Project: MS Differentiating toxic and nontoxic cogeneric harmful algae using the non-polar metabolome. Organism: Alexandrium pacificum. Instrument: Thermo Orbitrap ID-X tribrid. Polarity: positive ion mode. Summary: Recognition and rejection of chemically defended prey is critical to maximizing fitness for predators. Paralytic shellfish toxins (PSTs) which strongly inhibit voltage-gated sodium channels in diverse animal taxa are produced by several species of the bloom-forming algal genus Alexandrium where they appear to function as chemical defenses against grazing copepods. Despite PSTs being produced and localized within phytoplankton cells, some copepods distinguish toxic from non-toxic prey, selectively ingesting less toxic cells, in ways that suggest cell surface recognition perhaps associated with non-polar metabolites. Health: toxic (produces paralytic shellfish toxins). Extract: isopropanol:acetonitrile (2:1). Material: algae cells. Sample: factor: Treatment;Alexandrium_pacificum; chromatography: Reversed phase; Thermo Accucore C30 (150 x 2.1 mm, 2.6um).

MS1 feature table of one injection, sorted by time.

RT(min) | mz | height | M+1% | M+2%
8.98 | 1249.010 | 5.9e5 | 85 | 40
8.98 | 1241.042 | 1.2e6 | 93 | 48
8.99 | 1255.057 | 8.5e5 | 110 | 45
9.00 | 804.781 | 3.0e6 | 58 | 14
9.00 | 874.859 | 2.2e6 | 59 | 17
9.00 | 888.874 | 1.5e6 | 55 | 18
9.00 | 809.736 | 8.3e5 | 62 | 19
9.00 | 1020.917 | 5.2e5 | 91 | 25
9.01 | 878.796 | 7.5e5 | 64 | 25
9.02 | 1156.927 | 3.9e6 | 84 | 40
9.02 | 742.650 | 8.5e5 | 58 | 13
9.03 | 1231.057 | 6.3e5 | 88 | -
9.03 | 1161.882 | 4.7e5 | 86 | 36
9.04 | 884.807 | 1.2e6 | 55 | -
9.04 | 1267.057 | 8.1e5 | 91 | 46
9.04 | 1217.042 | 7.2e5 | - | -
9.04 | 1281.073 | 6.1e5 | - | -
9.05 | 1201.934 | 1.7e6 | - | -
9.05 | 990.936 | 5.5e5 | 80 | 28
9.07 | 1147.967 | 3.4e6 | - | -
9.07 | 1151.919 | 1.3e6 | 84 | -
9.07 | 1099.888 | 7.5e5 | 76 | -
9.07 | 1218.045 | 6.5e5 | - | -
9.07 | 1282.076 | 5.5e5 | - | -
9.08 | 1028.864 | 3.9e6 | 77 | 30
9.08 | 1094.932 | 2.3e6 | 76 | -
9.08 | 928.833 | 1.9e6 | 69 | 16
9.08 | 983.804 | 1.8e6 | 70 | 24
9.08 | 1202.938 | 1.5e6 | 42 | -
9.08 | 1048.927 | 1.2e6 | 88 | 26
9.08 | 938.854 | 8.3e5 | 68 | 24
9.09 | 982.916 | 9.5e5 | 76 | 33
9.09 | 1062.943 | 8.0e5 | 91 | 49
9.09 | 996.932 | 7.8e5 | 73 | 28
9.09 | 917.793 | 7.6e5 | 63 | 26
9.09 | 1006.880 | 4.7e5 | - | -
9.10 | 864.802 | 1.2e6 | 57 | -
9.10 | 1584.218 | 5.7e5 | 89 | 62
9.10 | 1146.963 | 4.1e6 | - | -
9.10 | 1022.911 | 4.0e6 | 79 | 27
9.10 | 972.895 | 3.6e6 | 66 | 26
9.10 | 907.773 | 3.1e6 | 62 | 22
9.10 | 986.911 | 3.1e6 | 59 | 23
9.10 | 1036.927 | 2.8e6 | 75 | 28
9.11 | 1098.955 | 9.2e5 | - | -
9.12 | 808.776 | 1.7e6 | 67 | 12
9.13 | 1172.979 | 4.0e6 | 75 | -
9.13 | 1096.948 | 3.7e6 | - | -
9.13 | 1158.958 | 1.4e6 | 82 | 37
9.13 | 1177.934 | 1.0e6 | 78 | -
9.13 | 1072.947 | 9.3e5 | 79 | -
9.14 | 1222.995 | 3.5e6 | 78 | 34
9.14 | 862.822 | 3.5e6 | 53 | 17
9.14 | 852.838 | 1.3e6 | 63 | 19
9.14 | 926.817 | 1.1e6 | 72 | 12
9.14 | 1044.917 | 1.0e6 | 66 | -
9.14 | 932.901 | 8.0e5 | 56 | 22
9.14 | 1227.950 | 7.7e5 | 79 | 42
9.14 | 946.916 | 5.3e5 | 76 | 43
9.14 | 1243.057 | 5.2e5 | 93 | -
9.15 | 787.715 | 1.4e6 | 51 | 14
9.15 | 867.778 | 5.6e5 | 54 | 19
9.15 | 1103.917 | 5.6e5 | 86 | -
9.15 | 1175.996 | 4.8e5 | 55 | -
9.16 | 866.854 | 8.2e5 | 72 | 17
9.16 | 1167.026 | 7.0e5 | 79 | -
9.16 | 920.901 | 6.8e5 | 78 | 26
9.17 | 836.807 | 3.3e6 | 62 | 18
9.17 | 1097.951 | 2.8e6 | 61 | -
9.17 | 906.885 | 1.1e6 | 59 | 19
9.17 | 1219.057 | 5.6e5 | 81 | -
9.18 | 1070.932 | 1.7e6 | 79 | -
9.18 | 1150.986 | 1.2e6 | 28 | -
9.18 | 1153.934 | 1.1e6 | 74 | 33
9.18 | 841.762 | 7.2e5 | 56 | 21
9.18 | 1181.042 | 5.8e5 | 74 | -
9.18 | 1233.073 | 4.8e5 | 84 | -
9.19 | 834.791 | 3.1e6 | 59 | -
9.19 | 1101.903 | 1.1e6 | 84 | -
9.19 | 1009.820 | 7.2e5 | 73 | 35
9.19 | 839.747 | 6.4e5 | 62 | -
9.19 | 1075.888 | 6.3e5 | - | -
9.19 | 1141.010 | 5.1e5 | - | -
9.20 | 1059.835 | 8.7e5 | 79 | 32
9.21 | 413.266 | 1.5e6 | - | -
9.21 | 1156.984 | 5.4e5 | - | -
9.21 | 893.794 | 4.9e5 | 52 | 23
9.22 | 888.838 | 2.7e6 | 64 | 16
9.22 | 958.916 | 7.1e5 | 59 | 23
9.23 | 1500.253 | 9.5e5 | 97 | 63
9.23 | 1249.011 | 8.1e5 | 98 | -
9.24 | 1128.922 | 1.1e6 | 34 | -
9.24 | 761.621 | 6.4e5 | 53 | 17
9.24 | 1157.988 | 5.4e5 | - | -
9.25 | 954.849 | 1.3e6 | - | -
9.27 | 1617.449 | 8.2e5 | 144 | 86
9.28 | 1405.250 | 5.2e5 | 102 | 57
9.29 | 928.833 | 4.2e6 | 61 | 21
9.29 | 1739.601 | 1.4e6 | 121 | 76
9.29 | 808.776 | 1.1e6 | 64 | 15
